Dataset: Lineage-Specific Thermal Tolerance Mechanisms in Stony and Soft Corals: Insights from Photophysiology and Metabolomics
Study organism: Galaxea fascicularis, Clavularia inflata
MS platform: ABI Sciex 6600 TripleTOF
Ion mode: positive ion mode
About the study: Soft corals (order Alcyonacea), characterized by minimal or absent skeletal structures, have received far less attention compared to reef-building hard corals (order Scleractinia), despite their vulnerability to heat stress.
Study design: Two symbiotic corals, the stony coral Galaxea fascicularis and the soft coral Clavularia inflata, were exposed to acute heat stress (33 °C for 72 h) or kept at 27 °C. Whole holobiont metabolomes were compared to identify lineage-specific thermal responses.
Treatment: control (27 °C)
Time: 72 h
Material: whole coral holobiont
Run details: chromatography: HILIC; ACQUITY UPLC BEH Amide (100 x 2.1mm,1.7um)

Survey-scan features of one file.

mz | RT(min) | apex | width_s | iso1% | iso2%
99.055 | 0.30 | 2.0e7 | 16 | - | -
582.241 | 0.37 | 2.8e7 | 2 | 26 | -
578.246 | 0.37 | 2.6e7 | 3 | 28 | -
409.172 | 0.38 | 1.8e8 | 3 | 19 | 3
504.209 | 0.38 | 4.3e7 | 3 | 22 | 5
457.193 | 0.38 | 3.8e7 | 3 | 20 | -
453.198 | 0.38 | 3.2e7 | 3 | 23 | -
395.156 | 0.38 | 2.5e7 | 3 | 17 | -
376.162 | 0.38 | 2.1e7 | 5 | 20 | -
635.231 | 0.39 | 1.0e8 | 4 | 29 | -
679.257 | 0.39 | 4.7e7 | 4 | 36 | 8
771.283 | 0.39 | 4.3e7 | 3 | 39 | 10
803.272 | 0.40 | 2.7e7 | 4 | 29 | 11
789.257 | 0.40 | 2.5e7 | 4 | 41 | 12
439.182 | 0.40 | 1.6e7 | 5 | 20 | -
646.236 | 0.41 | 2.7e8 | 3 | 32 | 7
549.194 | 0.41 | 2.5e8 | 3 | 26 | -
632.220 | 0.41 | 5.6e7 | 3 | 32 | 7
554.209 | 0.41 | 4.8e7 | 3 | 31 | 6
764.261 | 0.41 | 4.0e7 | 4 | 38 | 12
750.246 | 0.41 | 3.9e7 | 3 | 36 | 12
510.184 | 0.41 | 3.7e7 | 3 | 23 | 5
478.193 | 0.41 | 3.4e7 | 3 | 20 | -
794.271 | 0.41 | 2.4e7 | 4 | 46 | 8
535.179 | 0.41 | 2.1e7 | 3 | 25 | -
808.288 | 0.41 | 2.0e7 | 7 | 47 | -
917.341 | 0.41 | 1.6e7 | 5 | 47 | -
521.188 | 0.42 | 6.8e8 | 3 | 26 | 5
678.225 | 0.42 | 9.5e7 | 3 | 28 | 7
664.210 | 0.42 | 8.4e7 | 3 | 29 | 8
424.146 | 0.42 | 6.3e7 | 3 | 17 | -
413.167 | 0.42 | 3.2e7 | 3 | 20 | -
903.324 | 0.42 | 2.2e7 | 5 | 44 | 13
507.172 | 0.44 | 9.7e7 | 3 | 24 | 4
778.277 | 0.44 | 7.3e7 | 3 | 36 | 11
792.293 | 0.44 | 5.6e7 | 3 | 45 | -
625.199 | 0.44 | 2.9e7 | 4 | 33 | -
669.224 | 0.44 | 2.7e7 | 4 | 35 | 11
639.214 | 0.44 | 2.3e7 | 5 | 31 | 19
543.170 | 0.44 | 1.8e7 | 3 | - | -
522.219 | 0.44 | 1.7e7 | 3 | 27 | -
489.198 | 0.45 | 2.3e8 | 3 | 25 | -
553.178 | 0.45 | 4.3e7 | 4 | 22 | -
576.261 | 0.45 | 4.1e7 | 3 | 34 | -
683.241 | 0.45 | 2.2e7 | 4 | 31 | 14
662.231 | 0.45 | 1.9e7 | 3 | 39 | -
396.140 | 0.46 | 6.3e7 | 3 | 17 | -
539.162 | 0.46 | 4.6e7 | 3 | 24 | -
732.272 | 0.46 | 3.5e7 | 3 | 39 | 14
901.346 | 0.46 | 3.4e7 | 3 | 51 | -
887.330 | 0.46 | 2.3e7 | 3 | 49 | -
454.157 | 0.46 | 1.7e7 | 3 | - | -
537.183 | 0.47 | 9.4e7 | 3 | 25 | -
762.283 | 0.47 | 6.5e7 | 3 | 37 | -
653.230 | 0.47 | 5.2e7 | 3 | 34 | 7
667.246 | 0.47 | 3.8e7 | 4 | 32 | -
718.257 | 0.47 | 2.4e7 | 3 | 33 | -
776.298 | 0.48 | 8.0e7 | 3 | 39 | -
822.304 | 0.48 | 7.0e7 | 3 | 41 | 11
651.251 | 0.48 | 5.3e7 | 5 | 32 | -
551.199 | 0.48 | 4.0e7 | 3 | 24 | -
523.167 | 0.48 | 3.1e7 | 3 | - | -
947.351 | 0.48 | 3.0e7 | 3 | 51 | 15
961.367 | 0.48 | 2.8e7 | 3 | 45 | 16
832.337 | 0.48 | 2.1e7 | 3 | 45 | -
596.257 | 0.48 | 1.8e7 | 3 | 27 | -
890.329 | 0.48 | 1.8e7 | 3 | 54 | -
582.241 | 0.49 | 2.0e8 | 3 | 28 | -
707.288 | 0.49 | 1.2e8 | 2 | 36 | 9
565.214 | 0.49 | 1.1e8 | 3 | 28 | 6
836.319 | 0.49 | 6.5e7 | 3 | 45 | 11
568.225 | 0.49 | 6.2e7 | 2 | - | -
440.166 | 0.49 | 5.0e7 | 3 | 20 | -
412.135 | 0.49 | 4.5e7 | 3 | - | -
637.235 | 0.49 | 4.2e7 | 2 | 33 | -
765.283 | 0.49 | 4.0e7 | 3 | 45 | -
693.273 | 0.49 | 3.4e7 | 3 | 36 | -
690.262 | 0.49 | 2.6e7 | 4 | 33 | -
587.196 | 0.49 | 2.4e7 | 3 | 27 | -
876.314 | 0.49 | 1.8e7 | 2 | 41 | -
626.220 | 0.49 | 1.7e7 | 3 | - | -
1061.419 | 0.50 | 1.0e8 | 2 | - | -
1047.404 | 0.50 | 3.7e7 | 2 | 55 | -
697.256 | 0.50 | 3.2e7 | 3 | 34 | -
711.272 | 0.50 | 2.8e7 | 3 | 36 | -
429.373 | 0.50 | 2.1e7 | 3 | - | -
679.282 | 0.51 | 1.6e9 | 3 | 36 | 9
665.266 | 0.51 | 9.3e8 | 3 | 34 | 8
804.329 | 0.51 | 3.8e8 | 3 | 43 | -
790.313 | 0.51 | 2.9e8 | 3 | 43 | -
936.371 | 0.51 | 2.3e8 | 3 | 51 | -
922.355 | 0.51 | 1.0e8 | 2 | - | -
701.264 | 0.51 | 9.0e7 | 2 | 39 | -
687.248 | 0.51 | 5.5e7 | 3 | 39 | -
73.919 | 0.51 | 4.5e7 | 3 | - | -
717.238 | 0.51 | 3.9e7 | 3 | - | -
649.271 | 0.51 | 2.9e7 | 2 | - | -
793.315 | 0.51 | 2.5e7 | 2 | - | -
811.323 | 0.52 | 5.8e8 | 3 | 40 | 12
825.339 | 0.52 | 2.9e8 | 3 | 44 | -
549.219 | 0.52 | 9.7e7 | 3 | 27 | -
647.256 | 0.52 | 6.6e7 | 3 | 31 | -
654.251 | 0.52 | 6.5e7 | 3 | 31 | -
633.240 | 0.52 | 4.1e7 | 3 | 35 | -
640.235 | 0.52 | 3.7e7 | 7 | - | -
779.298 | 0.52 | 2.9e7 | 3 | 36 | -
703.222 | 0.52 | 2.4e7 | 3 | 30 | -
635.255 | 0.52 | 1.8e7 | 3 | - | -
540.219 | 0.53 | 1.2e9 | 5 | 27 | 6
554.234 | 0.53 | 1.2e9 | 4 | 29 | 6
686.276 | 0.53 | 5.3e8 | 3 | 32 | 8
797.308 | 0.53 | 2.6e8 | 3 | 40 | 14
700.292 | 0.53 | 2.2e8 | 3 | 30 | -
681.259 | 0.53 | 4.3e7 | 2 | - | -
695.277 | 0.53 | 4.2e7 | 3 | 35 | -
526.203 | 0.53 | 4.0e7 | 11 | 25 | -
576.216 | 0.53 | 3.1e7 | 3 | 30 | -
519.307 | 0.53 | 2.6e7 | 3 | 39 | -
543.220 | 0.53 | 2.4e7 | 3 | 32 | -
429.186 | 0.55 | 2.2e9 | 3 | 21 | 4
672.261 | 0.55 | 3.0e8 | 3 | 33 | 12
384.165 | 0.55 | 3.9e7 | 3 | - | -
451.169 | 0.55 | 3.5e7 | 3 | - | -
524.224 | 0.55 | 2.4e7 | 4 | - | -
510.209 | 0.55 | 2.3e7 | 5 | 24 | -
546.306 | 0.55 | 2.0e7 | 3 | - | -
384.178 | 0.55 | 1.7e7 | 5 | - | -
415.171 | 0.56 | 2.7e9 | 3 | 20 | 3
561.229 | 0.56 | 2.3e8 | 3 | 30 | 4
337.103 | 0.56 | 1.9e8 | 3 | 17 | -
575.245 | 0.56 | 7.3e7 | 2 | 29 | -
370.149 | 0.56 | 6.6e7 | 3 | 20 | -
309.108 | 0.56 | 5.2e7 | 3 | - | -
337.139 | 0.56 | 4.7e7 | 3 | 16 | -
556.213 | 0.56 | 3.8e7 | 3 | 33 | -
267.097 | 0.56 | 2.7e7 | 4 | - | -
399.177 | 0.56 | 2.5e7 | 3 | - | -
341.134 | 0.56 | 2.3e7 | 4 | - | -
385.162 | 0.56 | 2.1e7 | 5 | - | -
453.127 | 0.56 | 1.6e7 | 3 | - | -
304.139 | 0.57 | 3.0e8 | 5 | 14 | -
547.213 | 0.57 | 2.1e8 | 3 | 25 | -
634.322 | 0.57 | 7.4e7 | 2 | 41 | -
570.229 | 0.57 | 6.6e7 | 3 | 26 | 7
515.224 | 0.57 | 4.8e7 | 3 | 23 | -
424.171 | 0.57 | 4.3e7 | 5 | 23 | -
456.198 | 0.57 | 3.8e7 | 3 | - | -
268.129 | 0.57 | 3.6e7 | 5 | 14 | -
562.301 | 0.57 | 3.6e7 | 3 | - | -
410.155 | 0.57 | 3.4e7 | 5 | 19 | -
412.171 | 0.57 | 2.5e7 | 3 | - | -
515.187 | 0.57 | 2.4e7 | 5 | - | -
436.171 | 0.57 | 2.4e7 | 7 | - | -
584.245 | 0.57 | 2.3e7 | 4 | 38 | -
745.354 | 0.57 | 2.3e7 | 3 | 42 | -
542.198 | 0.57 | 2.2e7 | 4 | - | -
450.187 | 0.57 | 1.8e7 | 7 | 23 | -
459.197 | 0.57 | 1.7e7 | 3 | - | -
574.301 | 0.57 | 1.7e7 | 2 | - | -
483.197 | 0.57 | 1.7e7 | 3 | - | -
461.213 | 0.57 | 1.6e7 | 3 | - | -
533.255 | 0.58 | 1.8e8 | 2 | 38 | -
620.306 | 0.58 | 1.5e8 | 3 | 38 | -
297.185 | 0.58 | 1.5e8 | 3 | 22 | -
501.208 | 0.58 | 1.0e8 | 3 | - | -
533.198 | 0.58 | 5.4e7 | 5 | 27 | -
315.195 | 0.58 | 5.1e7 | 3 | - | -
469.306 | 0.58 | 4.9e7 | 2 | - | -
528.183 | 0.58 | 4.7e7 | 3 | - | -
560.286 | 0.58 | 3.3e7 | 4 | - | -
445.182 | 0.58 | 3.0e7 | 4 | 16 | -
345.253 | 0.58 | 2.8e7 | 3 | - | -
469.182 | 0.58 | 2.8e7 | 2 | - | -
614.256 | 0.58 | 2.6e7 | 3 | - | -
472.192 | 0.58 | 2.6e7 | 3 | - | -
535.204 | 0.58 | 2.5e7 | 5 | - | -
583.413 | 0.58 | 2.5e7 | 3 | - | -
386.135 | 0.58 | 2.4e7 | 2 | - | -
600.240 | 0.58 | 2.1e7 | 3 | - | -
361.248 | 0.58 | 2.0e7 | 3 | - | -
485.176 | 0.58 | 1.9e7 | 3 | - | -
514.291 | 0.58 | 1.6e7 | 4 | - | -
290.123 | 0.59 | 5.2e8 | 4 | 14 | 3
391.150 | 0.59 | 2.6e8 | 3 | - | -
258.097 | 0.59 | 2.3e8 | 4 | 11 | -
154.013 | 0.59 | 7.1e7 | 4 | 7 | -
212.055 | 0.59 | 4.9e7 | 4 | 8 | -
403.139 | 0.59 | 4.6e7 | 2 | - | -
411.176 | 0.59 | 4.2e7 | 4 | - | -
136.003 | 0.59 | 2.9e7 | 4 | - | -
353.243 | 0.59 | 2.1e7 | 2 | - | -
184.060 | 0.59 | 1.8e7 | 4 | - | -
286.128 | 0.60 | 1.5e8 | 2 | - | -
196.060 | 0.60 | 1.2e8 | 3 | - | -
489.208 | 0.60 | 7.9e7 | 3 | 23 | -
226.071 | 0.60 | 5.5e7 | 8 | 12 | -
783.293 | 0.60 | 5.5e7 | 3 | - | -
647.256 | 0.60 | 5.0e7 | 3 | - | -
376.160 | 0.60 | 3.6e7 | 2 | - | -
560.265 | 0.60 | 3.5e7 | 3 | - | -
